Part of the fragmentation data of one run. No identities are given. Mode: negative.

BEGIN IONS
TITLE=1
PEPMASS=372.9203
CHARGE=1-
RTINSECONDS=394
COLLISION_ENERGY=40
59.0140 999
62.9212 192
80.9715 220
236.9701 276
END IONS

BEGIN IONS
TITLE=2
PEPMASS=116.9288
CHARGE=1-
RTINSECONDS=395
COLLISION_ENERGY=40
99.9261 356
100.9262 51
116.9289 999
END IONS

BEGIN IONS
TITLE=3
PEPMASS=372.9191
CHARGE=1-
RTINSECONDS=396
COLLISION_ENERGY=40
52.4520 276
59.0138 999
59.6321 244
60.7709 286
190.5455 279
196.6355 272
241.5836 270
END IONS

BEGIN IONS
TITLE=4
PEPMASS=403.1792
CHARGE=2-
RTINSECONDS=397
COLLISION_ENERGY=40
58.5489 510
71.4005 517
83.3390 539
94.7860 537
127.0518 999
183.3518 566
307.7191 586
324.8284 624
336.6608 798
548.6367 549
END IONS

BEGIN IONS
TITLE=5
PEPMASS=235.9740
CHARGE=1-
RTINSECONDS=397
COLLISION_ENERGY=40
59.0140 999
191.9846 73
235.9739 52
END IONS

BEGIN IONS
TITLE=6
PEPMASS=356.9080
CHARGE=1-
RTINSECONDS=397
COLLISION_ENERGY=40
59.0140 727
155.1472 533
159.9705 475
160.9254 568
302.2800 999
END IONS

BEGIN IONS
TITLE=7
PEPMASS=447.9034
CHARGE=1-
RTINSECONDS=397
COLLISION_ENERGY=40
207.7912 995
220.0382 909
291.9556 999
END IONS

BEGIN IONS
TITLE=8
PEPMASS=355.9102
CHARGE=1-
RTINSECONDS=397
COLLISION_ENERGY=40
59.0142 953
92.7249 999
112.9077 734
114.1935 792
127.4030 921
178.7623 959
306.1601 891
END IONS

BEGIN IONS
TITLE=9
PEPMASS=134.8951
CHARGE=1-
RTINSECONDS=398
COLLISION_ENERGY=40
56.9655 12
99.9260 51
134.8951 999
END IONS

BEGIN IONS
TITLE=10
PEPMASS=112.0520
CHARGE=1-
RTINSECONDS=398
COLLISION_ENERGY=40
70.4305 31
73.9119 31
83.3987 36
90.0588 31
92.4755 32
112.0519 999
END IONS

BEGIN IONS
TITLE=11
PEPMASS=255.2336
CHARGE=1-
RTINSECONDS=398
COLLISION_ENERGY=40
255.1385 5
255.1699 14
255.2337 999
255.3136 10
END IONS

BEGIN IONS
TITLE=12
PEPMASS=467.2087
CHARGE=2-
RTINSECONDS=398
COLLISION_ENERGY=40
73.0724 907
108.0252 832
181.6588 993
272.9372 930
502.4012 979
513.2209 999
END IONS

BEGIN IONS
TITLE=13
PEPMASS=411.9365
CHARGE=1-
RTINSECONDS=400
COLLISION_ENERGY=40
58.9235 180
59.0139 999
178.8390 146
234.9762 224
235.9744 496
252.2620 143
302.3005 259
379.7010 170
END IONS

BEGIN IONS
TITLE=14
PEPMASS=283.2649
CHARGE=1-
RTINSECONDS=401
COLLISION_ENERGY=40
283.1884 10
283.2649 999
283.3222 6
283.3375 6
END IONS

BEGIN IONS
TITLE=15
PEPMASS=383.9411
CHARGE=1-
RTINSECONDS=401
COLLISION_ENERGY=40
55.9909 252
59.0139 999
106.9054 264
202.1255 262
207.9791 378
235.9735 635
258.2295 269
END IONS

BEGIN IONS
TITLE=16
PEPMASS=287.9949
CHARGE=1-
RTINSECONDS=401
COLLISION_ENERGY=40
59.0140 999
62.0310 161
78.1987 182
91.1808 177
92.2824 159
93.4180 161
108.7112 171
178.9600 173
END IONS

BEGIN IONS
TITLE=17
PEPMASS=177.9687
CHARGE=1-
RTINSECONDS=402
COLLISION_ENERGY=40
59.0140 999
90.9237 44
END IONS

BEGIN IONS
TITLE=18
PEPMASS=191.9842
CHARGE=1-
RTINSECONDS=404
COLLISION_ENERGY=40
59.0140 999
107.9266 58
END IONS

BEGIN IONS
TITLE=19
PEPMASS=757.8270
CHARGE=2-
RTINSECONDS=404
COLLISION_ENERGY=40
137.8223 400
179.3101 388
275.7711 448
351.3642 386
572.3514 389
602.1661 430
647.8954 402
749.3242 559
757.8266 999
END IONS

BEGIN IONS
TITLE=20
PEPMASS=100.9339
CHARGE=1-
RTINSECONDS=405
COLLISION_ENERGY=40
99.9262 999
100.9261 238
100.9338 288
101.0611 472
END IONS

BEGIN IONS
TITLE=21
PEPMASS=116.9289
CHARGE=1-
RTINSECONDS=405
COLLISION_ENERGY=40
99.9261 360
100.9262 53
116.9289 999
END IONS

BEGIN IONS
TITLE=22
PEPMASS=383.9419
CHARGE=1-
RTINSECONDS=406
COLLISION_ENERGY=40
56.0220 246
59.0140 999
207.9805 523
235.9723 549
275.2894 325
END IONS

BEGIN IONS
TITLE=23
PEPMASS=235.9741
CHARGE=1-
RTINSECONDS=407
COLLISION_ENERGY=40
59.0140 999
191.9846 81
235.9741 46
END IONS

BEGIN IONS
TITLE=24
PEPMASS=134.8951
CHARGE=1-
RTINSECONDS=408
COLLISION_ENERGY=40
67.9306 9
71.1047 10
99.9261 69
134.8950 999
END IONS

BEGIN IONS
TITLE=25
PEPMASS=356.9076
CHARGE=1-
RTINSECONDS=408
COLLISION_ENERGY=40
98.6336 801
187.3694 825
328.9134 999
END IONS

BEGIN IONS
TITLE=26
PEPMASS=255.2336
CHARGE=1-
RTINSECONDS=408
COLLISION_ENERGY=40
255.1699 15
255.2336 999
255.2988 5
255.3143 12
END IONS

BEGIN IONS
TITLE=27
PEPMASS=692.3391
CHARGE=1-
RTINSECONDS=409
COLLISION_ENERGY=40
54.7393 500
73.0763 573
98.7172 562
182.6115 600
302.2933 999
474.3712 562
END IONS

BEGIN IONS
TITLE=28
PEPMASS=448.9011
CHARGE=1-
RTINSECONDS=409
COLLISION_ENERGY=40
57.7960 973
60.9885 900
61.2366 999
63.4013 817
99.5774 814
117.2475 875
END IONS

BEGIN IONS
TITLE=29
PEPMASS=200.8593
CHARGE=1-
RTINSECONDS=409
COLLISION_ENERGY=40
59.0140 357
99.9261 999
200.8597 661
END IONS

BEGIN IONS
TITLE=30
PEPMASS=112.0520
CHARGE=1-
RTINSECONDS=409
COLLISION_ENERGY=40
88.3144 27
93.2891 28
106.2148 30
109.0086 31
112.0520 999
END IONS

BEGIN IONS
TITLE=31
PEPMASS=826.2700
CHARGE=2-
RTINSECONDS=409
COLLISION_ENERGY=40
128.1252 826
216.8456 930
219.3009 806
263.0724 783
274.6681 999
286.5928 900
605.2875 833
621.7471 873
626.7366 887
END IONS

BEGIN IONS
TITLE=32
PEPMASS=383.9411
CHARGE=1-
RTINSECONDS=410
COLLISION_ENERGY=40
59.0139 999
207.9738 251
235.9751 416
302.2914 306
END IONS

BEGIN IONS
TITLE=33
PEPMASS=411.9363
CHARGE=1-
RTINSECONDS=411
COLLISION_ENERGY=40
59.0139 999
73.0785 227
128.8313 269
132.0772 221
183.9699 283
234.9749 277
235.9739 676
END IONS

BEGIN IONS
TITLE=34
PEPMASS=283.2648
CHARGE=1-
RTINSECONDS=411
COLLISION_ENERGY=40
283.2062 6
283.2650 999
283.3425 14
END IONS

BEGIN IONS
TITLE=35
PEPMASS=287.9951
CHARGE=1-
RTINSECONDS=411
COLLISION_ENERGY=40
59.0140 999
183.0483 138
212.2650 153
255.2100 158
END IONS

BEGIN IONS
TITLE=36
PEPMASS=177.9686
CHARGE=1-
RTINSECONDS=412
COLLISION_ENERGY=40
59.0140 999
END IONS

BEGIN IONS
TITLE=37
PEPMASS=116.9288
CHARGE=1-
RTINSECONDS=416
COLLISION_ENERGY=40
99.9261 343
100.9262 55
116.9289 999
END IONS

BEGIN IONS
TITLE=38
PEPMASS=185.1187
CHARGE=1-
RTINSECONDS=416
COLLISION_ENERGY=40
99.9268 454
185.1185 999
END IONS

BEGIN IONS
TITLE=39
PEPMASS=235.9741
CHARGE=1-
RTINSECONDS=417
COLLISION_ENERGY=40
59.0140 999
191.9846 79
235.9742 49
END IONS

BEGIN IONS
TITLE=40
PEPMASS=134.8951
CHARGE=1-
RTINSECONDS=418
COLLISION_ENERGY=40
56.9734 9
71.9360 9
99.9261 52
134.8950 999
END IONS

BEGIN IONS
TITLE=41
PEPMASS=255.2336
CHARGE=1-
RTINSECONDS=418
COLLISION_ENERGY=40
63.8079 11
255.2337 999
END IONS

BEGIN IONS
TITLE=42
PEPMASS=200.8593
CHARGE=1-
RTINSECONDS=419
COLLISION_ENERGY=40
59.0140 312
99.9261 999
100.9264 47
200.8597 662
END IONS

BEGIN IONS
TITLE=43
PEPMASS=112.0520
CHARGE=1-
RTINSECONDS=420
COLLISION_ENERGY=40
51.8561 29
65.3140 33
112.0520 999
END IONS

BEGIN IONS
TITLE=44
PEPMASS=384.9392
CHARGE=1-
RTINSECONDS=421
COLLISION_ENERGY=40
59.0141 999
143.1136 280
268.7754 328
274.8949 298
302.2823 464
END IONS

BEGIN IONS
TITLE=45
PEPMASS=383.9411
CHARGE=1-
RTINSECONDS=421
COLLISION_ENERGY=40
59.0139 999
66.9807 234
235.9745 312
279.9260 255
296.0240 259
END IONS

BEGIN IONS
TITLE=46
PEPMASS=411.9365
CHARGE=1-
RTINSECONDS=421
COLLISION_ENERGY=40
59.0140 999
175.1552 243
235.9749 603
241.7450 261
267.1887 237
302.3198 236
329.2969 250
382.1417 250
402.1071 225
END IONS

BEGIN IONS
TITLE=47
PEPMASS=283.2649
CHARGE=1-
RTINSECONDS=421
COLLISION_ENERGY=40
70.8154 10
283.2649 999
END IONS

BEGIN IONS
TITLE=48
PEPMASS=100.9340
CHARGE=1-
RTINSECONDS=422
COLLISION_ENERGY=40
99.9046 17
99.9261 999
100.9261 215
100.9339 316
101.0610 456
END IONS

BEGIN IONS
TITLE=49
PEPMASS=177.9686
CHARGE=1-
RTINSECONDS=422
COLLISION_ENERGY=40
59.0140 999
90.9239 52
END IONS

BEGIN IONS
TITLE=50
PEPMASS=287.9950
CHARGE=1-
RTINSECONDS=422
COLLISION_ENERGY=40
59.0140 999
73.9330 216
95.1038 190
129.8961 268
162.8284 192
END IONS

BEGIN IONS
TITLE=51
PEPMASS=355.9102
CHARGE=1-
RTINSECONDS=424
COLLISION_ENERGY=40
52.3658 858
61.8715 850
73.0083 999
102.0661 799
176.7363 906
END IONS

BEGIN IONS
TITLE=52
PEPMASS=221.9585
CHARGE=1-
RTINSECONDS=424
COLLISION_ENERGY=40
54.6819 108
59.0141 999
66.4457 94
92.7583 115
117.7163 101
120.7389 121
177.9687 550
188.6201 127
217.5636 129
END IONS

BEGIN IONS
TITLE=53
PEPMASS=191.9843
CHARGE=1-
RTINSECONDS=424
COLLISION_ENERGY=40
59.0140 999
107.9267 61
END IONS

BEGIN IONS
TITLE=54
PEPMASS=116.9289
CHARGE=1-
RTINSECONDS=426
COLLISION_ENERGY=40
99.9261 367
100.9263 56
116.9290 999
END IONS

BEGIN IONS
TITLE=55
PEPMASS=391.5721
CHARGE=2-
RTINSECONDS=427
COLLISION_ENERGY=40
78.8092 285
78.9593 999
212.0826 352
247.9681 416
255.0892 864
296.4035 343
346.0565 321
487.7621 305
528.0510 315
573.2634 348
END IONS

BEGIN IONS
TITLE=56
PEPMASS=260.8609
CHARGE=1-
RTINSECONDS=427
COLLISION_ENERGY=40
56.9135 239
91.0715 235
130.0169 335
133.1730 268
142.9255 999
260.8615 584
END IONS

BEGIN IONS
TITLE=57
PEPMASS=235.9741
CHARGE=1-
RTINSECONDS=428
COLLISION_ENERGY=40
59.0140 999
191.9845 81
235.9741 45
END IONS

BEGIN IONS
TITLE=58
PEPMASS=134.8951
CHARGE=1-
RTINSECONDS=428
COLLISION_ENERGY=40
84.9062 9
99.9262 52
134.8950 999
END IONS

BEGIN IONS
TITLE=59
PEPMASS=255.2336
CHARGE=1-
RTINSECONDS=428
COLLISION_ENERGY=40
255.1729 7
255.2337 999
255.2995 7
255.3101 7
END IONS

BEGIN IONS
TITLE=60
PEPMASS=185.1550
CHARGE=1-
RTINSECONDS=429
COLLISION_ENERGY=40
99.9260 355
185.1544 999
END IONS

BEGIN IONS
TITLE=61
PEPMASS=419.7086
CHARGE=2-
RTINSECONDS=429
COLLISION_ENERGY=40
96.0094 999
129.9299 692
191.7151 781
208.8328 930
310.4389 870
338.6047 976
482.4145 869
END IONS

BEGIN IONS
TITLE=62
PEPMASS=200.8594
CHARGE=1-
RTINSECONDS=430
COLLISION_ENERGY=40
59.0140 275
99.9261 999
200.8596 705
END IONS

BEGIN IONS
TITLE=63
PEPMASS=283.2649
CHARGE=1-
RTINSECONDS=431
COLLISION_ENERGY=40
70.8155 11
283.2649 999
END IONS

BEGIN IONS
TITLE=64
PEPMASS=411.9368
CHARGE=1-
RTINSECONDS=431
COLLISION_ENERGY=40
59.0140 999
201.0618 291
235.9748 520
302.2998 316
END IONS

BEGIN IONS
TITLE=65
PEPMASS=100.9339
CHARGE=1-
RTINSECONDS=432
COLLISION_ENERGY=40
64.0143 52
77.0214 49
100.9339 999
END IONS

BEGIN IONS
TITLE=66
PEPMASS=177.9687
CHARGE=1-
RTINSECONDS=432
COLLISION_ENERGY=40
59.0140 999
90.9237 47
END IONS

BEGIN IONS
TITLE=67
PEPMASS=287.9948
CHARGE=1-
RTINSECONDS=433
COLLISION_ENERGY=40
59.0139 999
59.2145 149
66.2887 168
69.8178 156
82.1506 173
99.2654 152
109.3675 176
118.6568 162
126.7411 156
185.4132 182
END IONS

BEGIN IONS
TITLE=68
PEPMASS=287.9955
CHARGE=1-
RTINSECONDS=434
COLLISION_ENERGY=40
59.0140 999
61.8983 269
73.8641 200
76.2386 184
78.1349 223
90.2187 289
101.1742 190
158.2582 218
284.2740 214
END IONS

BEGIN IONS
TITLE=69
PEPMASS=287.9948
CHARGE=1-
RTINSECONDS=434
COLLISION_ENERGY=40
52.6728 171
59.0140 999
END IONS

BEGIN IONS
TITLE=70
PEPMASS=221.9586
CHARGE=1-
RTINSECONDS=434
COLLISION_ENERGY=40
56.5018 143
59.0141 999
76.1271 149
76.2149 135
80.9712 155
131.2093 167
177.9684 556
219.6076 142
END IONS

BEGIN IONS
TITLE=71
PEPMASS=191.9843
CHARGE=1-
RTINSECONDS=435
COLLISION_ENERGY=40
59.0140 999
107.9268 68
END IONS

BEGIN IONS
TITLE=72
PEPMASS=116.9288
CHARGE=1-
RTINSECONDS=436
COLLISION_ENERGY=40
99.9261 346
100.9262 59
116.9289 999
END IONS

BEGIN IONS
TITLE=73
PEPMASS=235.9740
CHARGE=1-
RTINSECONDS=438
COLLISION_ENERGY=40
59.0140 999
191.9845 76
235.9743 48
END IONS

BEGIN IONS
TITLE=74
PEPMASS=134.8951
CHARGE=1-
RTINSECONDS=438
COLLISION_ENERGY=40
98.8541 8
99.9261 45
134.8950 999
END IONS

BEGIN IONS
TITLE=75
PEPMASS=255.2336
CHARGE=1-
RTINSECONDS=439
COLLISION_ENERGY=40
63.8079 11
255.2336 999
END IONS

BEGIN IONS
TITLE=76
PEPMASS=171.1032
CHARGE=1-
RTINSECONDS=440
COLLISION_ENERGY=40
127.1132 90
171.1031 999
END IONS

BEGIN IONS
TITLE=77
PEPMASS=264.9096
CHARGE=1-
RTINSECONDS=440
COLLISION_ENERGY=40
133.0094 237
142.9249 999
203.8218 222
264.9098 506
END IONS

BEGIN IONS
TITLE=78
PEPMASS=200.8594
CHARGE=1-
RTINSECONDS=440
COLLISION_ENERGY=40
59.0140 287
99.9261 999
200.8597 705
END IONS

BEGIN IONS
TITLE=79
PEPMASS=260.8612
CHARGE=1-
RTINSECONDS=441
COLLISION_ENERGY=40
88.8872 309
90.9052 331
130.0179 598
131.0145 328
142.9255 999
170.9517 316
242.8501 644
260.8627 616
END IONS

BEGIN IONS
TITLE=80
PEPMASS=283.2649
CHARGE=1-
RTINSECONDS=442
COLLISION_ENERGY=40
70.8155 11
283.2650 999
END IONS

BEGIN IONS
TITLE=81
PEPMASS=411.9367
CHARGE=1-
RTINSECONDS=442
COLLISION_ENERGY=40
59.0140 999
104.0551 265
129.9068 313
235.9736 629
END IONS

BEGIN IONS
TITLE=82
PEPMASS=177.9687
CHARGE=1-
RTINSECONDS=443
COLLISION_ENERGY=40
59.0140 999
90.9238 54
END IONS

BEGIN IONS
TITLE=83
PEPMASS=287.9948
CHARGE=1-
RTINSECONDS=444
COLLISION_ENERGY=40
57.1565 186
59.0140 999
73.1739 183
89.1648 201
89.2573 186
END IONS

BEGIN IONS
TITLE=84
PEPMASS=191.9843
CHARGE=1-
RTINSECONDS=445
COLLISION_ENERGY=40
59.0140 999
107.9268 54
END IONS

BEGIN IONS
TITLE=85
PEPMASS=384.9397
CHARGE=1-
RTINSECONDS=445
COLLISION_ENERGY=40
59.0140 999
143.0934 302
185.0651 278
219.9056 280
287.8448 260
END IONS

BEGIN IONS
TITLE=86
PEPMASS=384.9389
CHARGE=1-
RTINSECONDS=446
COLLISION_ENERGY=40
59.0139 999
88.1245 217
137.1144 224
207.9789 381
235.9725 262
274.1487 231
END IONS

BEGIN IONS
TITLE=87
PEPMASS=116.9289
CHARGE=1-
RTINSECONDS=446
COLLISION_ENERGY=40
99.9261 361
100.9262 67
116.9290 999
END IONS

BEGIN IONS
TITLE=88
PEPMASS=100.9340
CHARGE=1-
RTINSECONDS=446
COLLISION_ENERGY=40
58.9226 59
100.9339 999
END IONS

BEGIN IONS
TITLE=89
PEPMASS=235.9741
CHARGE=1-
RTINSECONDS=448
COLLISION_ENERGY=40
59.0140 999
191.9844 77
235.9740 46
END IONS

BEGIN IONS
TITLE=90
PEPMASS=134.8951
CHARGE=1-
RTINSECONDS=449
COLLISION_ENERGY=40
99.9261 57
106.0216 8
134.8951 999
END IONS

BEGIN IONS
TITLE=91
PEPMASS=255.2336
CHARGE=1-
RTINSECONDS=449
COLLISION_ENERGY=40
63.8078 11
255.2336 999
END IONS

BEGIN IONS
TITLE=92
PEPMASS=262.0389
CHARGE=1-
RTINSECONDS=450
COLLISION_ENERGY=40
51.9160 582
56.9445 521
76.0319 543
130.0182 935
131.0137 999
END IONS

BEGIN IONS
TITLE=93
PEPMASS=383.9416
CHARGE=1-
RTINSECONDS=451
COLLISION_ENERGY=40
59.0140 999
149.1149 264
200.1218 254
235.9744 467
END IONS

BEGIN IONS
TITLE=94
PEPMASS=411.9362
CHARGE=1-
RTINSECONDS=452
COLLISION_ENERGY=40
57.0382 231
59.0140 999
95.0411 220
185.9272 260
235.9755 479
319.0681 282
356.8350 285
END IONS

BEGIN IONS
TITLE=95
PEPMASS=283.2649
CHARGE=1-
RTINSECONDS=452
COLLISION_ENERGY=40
283.1752 6
283.1881 7
283.2649 999
283.3227 5
283.3384 12
END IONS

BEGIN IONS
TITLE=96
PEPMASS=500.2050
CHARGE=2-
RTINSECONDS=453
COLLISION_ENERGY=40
71.6953 718
73.0745 738
101.1384 762
111.9566 703
153.3194 699
302.2992 991
574.3290 999
END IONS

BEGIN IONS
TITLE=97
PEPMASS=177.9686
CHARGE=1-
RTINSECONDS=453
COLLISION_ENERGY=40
59.0140 999
END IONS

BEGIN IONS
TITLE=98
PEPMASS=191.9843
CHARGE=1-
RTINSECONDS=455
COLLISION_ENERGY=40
59.0140 999
107.9270 68
END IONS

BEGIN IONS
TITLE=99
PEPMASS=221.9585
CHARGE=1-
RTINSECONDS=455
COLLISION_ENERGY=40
59.0142 999
63.3588 158
67.2140 140
71.4602 169
76.2081 169
103.1970 164
130.6785 169
172.9448 194
177.9685 654
185.5734 168
END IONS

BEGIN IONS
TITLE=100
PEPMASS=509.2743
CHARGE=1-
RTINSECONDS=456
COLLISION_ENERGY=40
145.0622 490
302.2840 461
329.8224 349
347.2675 390
492.7730 402
509.2732 999
END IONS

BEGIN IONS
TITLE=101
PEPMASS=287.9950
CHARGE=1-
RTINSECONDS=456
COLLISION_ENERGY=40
50.9728 161
56.9247 163
59.0141 999
117.8632 205
END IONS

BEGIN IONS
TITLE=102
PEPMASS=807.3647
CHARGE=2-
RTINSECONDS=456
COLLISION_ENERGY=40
128.0355 461
178.0670 418
265.8761 345
510.5392 393
715.2337 450
807.3555 999
856.1978 386
864.3817 374
END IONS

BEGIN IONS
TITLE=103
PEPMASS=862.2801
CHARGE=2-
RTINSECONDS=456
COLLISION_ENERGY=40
119.1732 252
123.7748 254
184.2287 258
231.4799 250
302.2861 999
713.7113 256
1241.3206 330
1327.8552 268
1637.8138 340
END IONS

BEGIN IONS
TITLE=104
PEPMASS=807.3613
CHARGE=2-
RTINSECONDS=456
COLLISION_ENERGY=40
135.7045 310
207.9939 329
248.0156 328
449.4033 311
695.5999 341
807.3598 999
837.1547 326
1266.4370 362
END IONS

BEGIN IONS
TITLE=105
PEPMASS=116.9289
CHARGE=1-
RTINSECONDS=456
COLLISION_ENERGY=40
99.9261 348
100.9262 72
116.9289 999
END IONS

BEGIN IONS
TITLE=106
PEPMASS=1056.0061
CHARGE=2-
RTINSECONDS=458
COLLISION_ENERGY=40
282.4061 455
694.6097 475
789.5173 471
881.6031 471
1038.4868 677
1038.9856 696
1046.9930 851
1047.5060 999
1048.0035 679
1056.0018 802
END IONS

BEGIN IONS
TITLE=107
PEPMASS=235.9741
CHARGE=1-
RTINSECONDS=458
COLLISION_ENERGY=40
59.0140 999
191.9845 81
235.9742 52
END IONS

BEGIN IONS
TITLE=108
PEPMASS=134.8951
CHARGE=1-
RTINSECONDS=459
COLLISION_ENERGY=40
89.0041 8
99.9261 64
134.8951 999
END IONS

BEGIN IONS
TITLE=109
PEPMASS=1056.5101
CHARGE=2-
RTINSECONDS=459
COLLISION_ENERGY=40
221.7292 509
252.3388 461
258.2423 470
266.0563 486
664.2015 570
1038.4791 645
1046.9982 852
1047.4937 999
1048.0134 608
1056.5054 987
END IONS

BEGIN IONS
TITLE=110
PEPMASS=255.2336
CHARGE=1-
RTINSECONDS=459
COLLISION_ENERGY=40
255.1707 7
255.2337 999
255.3026 8
255.3090 10
END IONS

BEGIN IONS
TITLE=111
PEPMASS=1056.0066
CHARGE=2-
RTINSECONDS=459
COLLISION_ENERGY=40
290.4085 348
788.6561 324
1046.9950 979
1047.4901 999
1048.0066 693
END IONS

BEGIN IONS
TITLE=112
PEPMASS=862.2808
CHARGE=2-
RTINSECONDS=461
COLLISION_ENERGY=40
152.2520 987
368.0937 999
END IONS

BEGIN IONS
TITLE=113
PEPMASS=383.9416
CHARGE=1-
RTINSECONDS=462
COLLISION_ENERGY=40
59.0140 999
79.1116 166
124.9674 187
179.0217 172
195.8443 194
235.9732 348
302.3021 195
END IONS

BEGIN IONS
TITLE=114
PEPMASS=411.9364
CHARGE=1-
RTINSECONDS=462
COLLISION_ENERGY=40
59.0140 999
79.8760 314
95.9610 330
137.8900 325
154.0949 341
175.1827 339
235.9752 737
END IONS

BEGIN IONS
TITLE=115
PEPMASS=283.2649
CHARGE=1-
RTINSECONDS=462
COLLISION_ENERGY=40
283.1877 6
283.2649 999
283.3222 5
283.3388 13
END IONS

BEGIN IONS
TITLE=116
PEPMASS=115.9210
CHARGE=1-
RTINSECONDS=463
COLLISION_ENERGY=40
99.9261 431
115.9210 999
END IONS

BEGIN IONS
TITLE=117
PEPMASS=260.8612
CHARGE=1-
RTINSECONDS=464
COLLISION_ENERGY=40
80.9706 220
105.8980 218
127.9849 225
130.0175 547
142.9253 999
242.8527 317
260.8626 571
END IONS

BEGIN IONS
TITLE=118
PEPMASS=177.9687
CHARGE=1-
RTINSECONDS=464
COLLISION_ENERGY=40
59.0140 999
END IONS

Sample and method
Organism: Mus musculus
Instrument: Thermo Q Exactive HF hybrid Orbitrap
Preparation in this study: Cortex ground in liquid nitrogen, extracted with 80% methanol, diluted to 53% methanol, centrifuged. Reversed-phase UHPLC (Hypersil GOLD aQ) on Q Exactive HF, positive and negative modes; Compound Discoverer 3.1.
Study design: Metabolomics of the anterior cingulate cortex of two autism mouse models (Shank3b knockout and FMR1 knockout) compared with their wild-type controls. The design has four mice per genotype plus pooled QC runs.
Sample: genotype: FMR1 knockout; material: anterior cingulate cortex; sample source: Anterior Cingulate Cortex; chromatography: Reversed phase; Thermo Hypersil GOLD aQ (100 x 2.1mm,1.9um)
Project: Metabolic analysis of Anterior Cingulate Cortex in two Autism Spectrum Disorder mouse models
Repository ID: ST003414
